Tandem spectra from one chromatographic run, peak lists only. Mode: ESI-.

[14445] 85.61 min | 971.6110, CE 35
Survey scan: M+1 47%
452.3856  1.00

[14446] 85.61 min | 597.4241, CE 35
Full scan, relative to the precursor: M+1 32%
239.2052  0.04
285.2416  0.32
299.3473  0.10
409.4832  0.06
410.3792  0.03
427.3065  1.00
441.3443  0.28

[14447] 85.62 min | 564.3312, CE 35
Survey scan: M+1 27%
504.3541  1.00
505.3012  0.03

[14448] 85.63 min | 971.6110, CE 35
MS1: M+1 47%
452.2709  1.00
453.2792  0.30

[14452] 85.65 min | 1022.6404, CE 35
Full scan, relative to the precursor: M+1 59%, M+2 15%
339.3613  0.04
452.4577  0.07
680.5408  0.20
794.5861  0.03
986.6165  0.14
1004.6008  1.00

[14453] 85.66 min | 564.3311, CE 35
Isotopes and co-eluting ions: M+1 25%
504.3412  1.00

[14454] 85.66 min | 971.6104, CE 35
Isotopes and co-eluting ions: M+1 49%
452.3399  1.00
453.3589  0.07

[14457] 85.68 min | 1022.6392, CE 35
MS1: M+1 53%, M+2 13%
339.2162  0.04
452.3504  0.05
680.6062  0.19
986.6140  0.14
1004.6023  1.00

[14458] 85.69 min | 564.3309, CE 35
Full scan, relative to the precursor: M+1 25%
504.3730  1.00
505.2977  0.07

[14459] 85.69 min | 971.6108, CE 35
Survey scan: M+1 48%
452.3416  1.00
453.3273  0.27

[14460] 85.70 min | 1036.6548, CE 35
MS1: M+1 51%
339.2513  0.04
452.3862  0.06
694.5368  0.21
776.5189  0.03
1000.5941  0.14
1018.5988  1.00

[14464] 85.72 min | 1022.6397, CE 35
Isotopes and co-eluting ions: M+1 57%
339.3047  0.04
452.4002  0.05
680.5149  0.18
776.5052  0.03
794.5288  0.04
986.6904  0.13
1004.6079  1.00

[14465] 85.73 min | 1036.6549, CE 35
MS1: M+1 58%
339.2319  0.04
452.3309  0.05
694.5389  0.21
1000.5208  0.14
1018.6056  1.00

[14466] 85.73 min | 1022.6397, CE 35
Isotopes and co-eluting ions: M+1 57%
339.3629  0.07
452.3227  0.08
453.3815  0.04
680.5413  0.24
681.5303  0.13
776.5709  0.04
794.4590  0.04
795.5090  0.03
986.6160  0.12
987.5986  0.15
1004.6221  0.96
1005.5913  1.00

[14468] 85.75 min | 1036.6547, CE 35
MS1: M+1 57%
339.2566  0.05
452.3380  0.06
694.5217  0.22
776.4686  0.04
1000.6431  0.14
1018.5873  1.00

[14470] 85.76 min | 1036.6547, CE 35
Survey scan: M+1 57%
339.3027  0.06
452.3801  0.07
694.5465  0.23
695.5069  0.12
794.5684  0.03
1000.5995  0.14
1001.6964  0.11
1018.6351  1.00
1019.6320  0.73

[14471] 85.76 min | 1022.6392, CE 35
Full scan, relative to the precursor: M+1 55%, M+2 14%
339.3481  0.05
452.4066  0.09
453.4720  0.03
680.5535  0.20
681.5490  0.13
794.4742  0.04
986.6608  0.12
987.6206  0.11
1004.6410  1.00
1005.6223  0.77

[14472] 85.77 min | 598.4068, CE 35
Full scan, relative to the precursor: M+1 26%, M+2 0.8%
180.0246  0.04
208.1716  0.07
223.0846  0.05
241.2343  0.10
243.2699  0.03
283.2593  0.05
292.3368  0.03
336.1303  0.03
338.3663  0.05
354.2304  0.58
356.3851  0.03
396.2131  1.00
414.2996  0.18
427.3531  0.06
441.3362  0.05
467.4213  0.04
562.4503  0.29
580.4748  0.58

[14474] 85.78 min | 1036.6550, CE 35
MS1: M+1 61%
339.3147  0.06
452.4149  0.07
694.6120  0.22
695.6053  0.09
1000.6162  0.12
1001.7596  0.09
1018.6692  1.00
1019.6033  0.57

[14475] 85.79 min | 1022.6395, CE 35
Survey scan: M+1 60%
339.2537  0.05
452.3694  0.09
453.4696  0.03
680.5292  0.21
681.6262  0.12
794.6934  0.04
986.7029  0.12
987.6855  0.13
1004.6683  1.00
1005.6272  0.90

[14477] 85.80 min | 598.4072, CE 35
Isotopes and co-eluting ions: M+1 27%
208.1373  0.06
223.0730  0.06
241.1958  0.09
243.0685  0.04
354.2800  0.47
396.2435  1.00
414.2650  0.13
427.1622  0.05
562.4648  0.25
579.8484  0.04
580.5173  0.42

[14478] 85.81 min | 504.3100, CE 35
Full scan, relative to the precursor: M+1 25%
279.2397  1.00

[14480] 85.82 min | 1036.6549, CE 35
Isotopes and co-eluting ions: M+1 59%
339.2939  0.06
452.4073  0.07
665.5174  0.03
694.5985  0.23
695.5975  0.13
1000.6366  0.13
1001.6117  0.13
1018.6506  1.00
1019.6514  0.80

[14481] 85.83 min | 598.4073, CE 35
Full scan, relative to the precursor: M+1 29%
208.1186  0.07
223.0831  0.05
241.2163  0.11
243.2477  0.04
283.1792  0.04
354.2725  0.48
396.3309  1.00
414.2874  0.15
562.5170  0.21
580.4423  0.49

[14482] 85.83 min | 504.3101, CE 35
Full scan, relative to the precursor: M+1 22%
279.2344  1.00

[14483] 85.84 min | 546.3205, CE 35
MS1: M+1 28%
266.1269  0.03
279.2586  1.00

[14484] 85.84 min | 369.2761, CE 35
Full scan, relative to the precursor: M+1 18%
126.9278  0.45
127.9803  0.06
145.0633  0.25
307.2833  0.35
325.2935  0.22
351.2963  1.00
352.3399  0.04

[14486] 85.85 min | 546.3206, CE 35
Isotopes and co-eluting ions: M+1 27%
266.1368  0.03
279.2584  1.00

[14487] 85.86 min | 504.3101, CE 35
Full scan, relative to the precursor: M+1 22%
279.2613  1.00

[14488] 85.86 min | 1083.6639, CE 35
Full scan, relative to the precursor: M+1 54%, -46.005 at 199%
353.4073  0.18
453.4558  0.10
467.5016  0.26
630.1680  0.23
656.1701  0.12
679.6501  0.17
723.5233  0.06
772.7506  0.12
814.3057  0.05
835.8181  0.39
846.3635  0.36
847.5579  0.10
850.6985  0.30
869.6455  0.14
891.5110  0.06
911.6475  0.14
921.3916  0.10
936.6138  0.11
946.8700  0.14
951.9464  0.06
1037.1829  0.12
1038.7175  0.07
1043.3528  0.30
1064.7141  0.74
1065.6031  1.00
1068.8417  0.13

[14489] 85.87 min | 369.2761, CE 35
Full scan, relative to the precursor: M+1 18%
126.9328  0.42
128.0330  0.04
145.0522  0.25
307.3151  0.38
325.3959  0.26
351.3340  1.00
352.3867  0.04

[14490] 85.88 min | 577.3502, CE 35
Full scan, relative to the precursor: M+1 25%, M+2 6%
273.1856  0.16
291.1946  0.26
333.1432  0.76
396.3801  0.07
541.3680  0.22
559.3373  1.00

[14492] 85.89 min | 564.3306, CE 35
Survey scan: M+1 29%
504.3445  1.00

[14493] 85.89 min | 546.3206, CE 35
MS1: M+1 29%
266.1157  0.05
279.2583  1.00

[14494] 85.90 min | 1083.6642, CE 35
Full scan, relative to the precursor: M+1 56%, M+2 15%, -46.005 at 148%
452.8177  0.64
462.1729  0.10
496.4724  0.16
526.5105  0.08
624.4583  0.17
740.6241  0.13
809.3730  0.36
823.6726  0.38
838.6582  0.25
845.4763  0.22
851.8580  0.11
868.4868  0.13
877.7662  0.11
908.7096  0.20
913.5859  0.17
966.9054  0.07
967.8817  0.10
983.5989  0.07
987.5825  0.27
1019.8778  0.16
1036.7322  0.11
1038.7830  0.29
1039.3840  0.13
1047.2943  0.14
1048.8375  0.20
1053.9968  0.12
1064.4365  1.00
1065.6887  0.87

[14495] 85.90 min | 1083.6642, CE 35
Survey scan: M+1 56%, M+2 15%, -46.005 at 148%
380.0688  0.09
405.0406  0.09
466.3259  0.16
494.3156  0.10
546.5410  0.12
565.3048  0.18
650.4951  0.60
686.5392  0.11
728.5652  0.05
796.2867  0.37
832.6344  0.14
833.5787  0.09
839.8735  0.42
858.6063  0.06
919.5400  0.18
1020.9824  0.14
1022.7281  0.07
1037.4795  0.07
1040.5455  0.24
1066.6833  1.00

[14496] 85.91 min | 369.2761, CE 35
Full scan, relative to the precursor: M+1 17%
127.0285  0.34
128.0732  0.05
144.9844  0.23
307.3842  0.34
325.3790  0.25
351.3381  1.00
352.2971  0.03

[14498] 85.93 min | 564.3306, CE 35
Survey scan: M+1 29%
504.3126  1.00

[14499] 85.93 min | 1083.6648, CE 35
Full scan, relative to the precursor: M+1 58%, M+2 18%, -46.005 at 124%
323.3109  0.08
434.3593  0.08
452.4887  0.05
525.8088  0.25
691.4005  0.13
709.5237  0.20
723.6305  0.10
740.2762  0.06
753.4954  0.12
815.8359  0.05
823.7791  0.16
846.3777  0.07
850.6594  0.13
921.7783  0.08
937.5627  0.42
962.2131  0.04
1019.7979  0.10
1021.9105  0.05
1040.1521  0.07
1044.6252  0.23
1047.3572  0.10
1051.8507  0.06
1064.9227  1.00
1065.6365  0.88

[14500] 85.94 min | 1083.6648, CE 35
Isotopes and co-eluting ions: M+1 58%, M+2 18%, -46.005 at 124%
339.1357  0.05
405.3284  0.05
555.2832  0.08
639.3907  0.03
770.7923  0.09
798.3259  0.08
837.3448  0.06
858.5973  0.03
890.5332  0.03
894.3822  0.06
968.0615  0.11
1009.8893  0.16
1020.3463  0.11
1023.5842  0.05
1026.7999  0.14
1038.0059  0.13
1040.8821  0.12
1056.3219  0.08
1065.7083  0.31
1066.5222  1.00

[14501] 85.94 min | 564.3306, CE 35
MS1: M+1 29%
504.3324  0.11
505.3456  0.46
506.3180  1.00

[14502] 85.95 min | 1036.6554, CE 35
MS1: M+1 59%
339.3303  0.04
452.3633  0.04
453.4797  0.04
694.6223  0.08
695.5991  0.14
696.6305  0.06
1001.6566  0.13
1002.6960  0.07
1019.6675  1.00
1020.6230  0.46

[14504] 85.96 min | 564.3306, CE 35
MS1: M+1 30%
504.3083  1.00

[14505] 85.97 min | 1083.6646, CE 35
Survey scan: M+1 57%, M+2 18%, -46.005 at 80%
454.2028  0.14
549.6339  0.29
564.1532  0.08
631.1782  0.08
667.5287  0.16
697.2466  0.05
742.7144  0.12
824.2639  0.33
830.8262  0.27
835.0789  0.15
839.5288  0.16
850.6152  0.08
886.5547  0.12
953.3663  0.09
1020.6838  0.32
1023.3162  0.08
1024.3457  0.15
1040.8148  1.00
1055.5149  0.13
1066.2122  0.18
1066.9767  0.24

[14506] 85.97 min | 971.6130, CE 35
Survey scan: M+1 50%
452.3222  1.00

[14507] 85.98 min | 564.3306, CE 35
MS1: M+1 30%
504.3431  0.10
505.3254  0.30
506.3430  1.00

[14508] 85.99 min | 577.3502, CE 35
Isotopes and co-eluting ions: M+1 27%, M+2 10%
273.1390  0.15
285.2399  0.03
291.1208  0.28
333.2087  0.78
396.3541  0.08
541.4257  0.22
559.3090  1.00

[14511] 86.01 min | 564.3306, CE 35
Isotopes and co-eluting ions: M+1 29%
504.3594  0.09
505.3332  0.37
506.3346  1.00

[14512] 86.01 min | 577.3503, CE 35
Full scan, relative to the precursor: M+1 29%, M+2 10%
273.2000  0.15
285.2874  0.03
291.1928  0.27
333.1456  0.72
396.3653  0.06
541.3670  0.22
559.3369  1.00

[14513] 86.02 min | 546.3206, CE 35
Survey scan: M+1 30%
266.2129  0.03
279.2877  1.00
280.2935  0.17

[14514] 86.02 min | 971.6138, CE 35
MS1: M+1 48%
452.3123  1.00

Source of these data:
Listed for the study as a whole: food metagenome, blank sample
Mass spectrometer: LTQ-FT (Thermo Fisher Scientific)
Run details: organism: food metagenome; food: Natto
Study: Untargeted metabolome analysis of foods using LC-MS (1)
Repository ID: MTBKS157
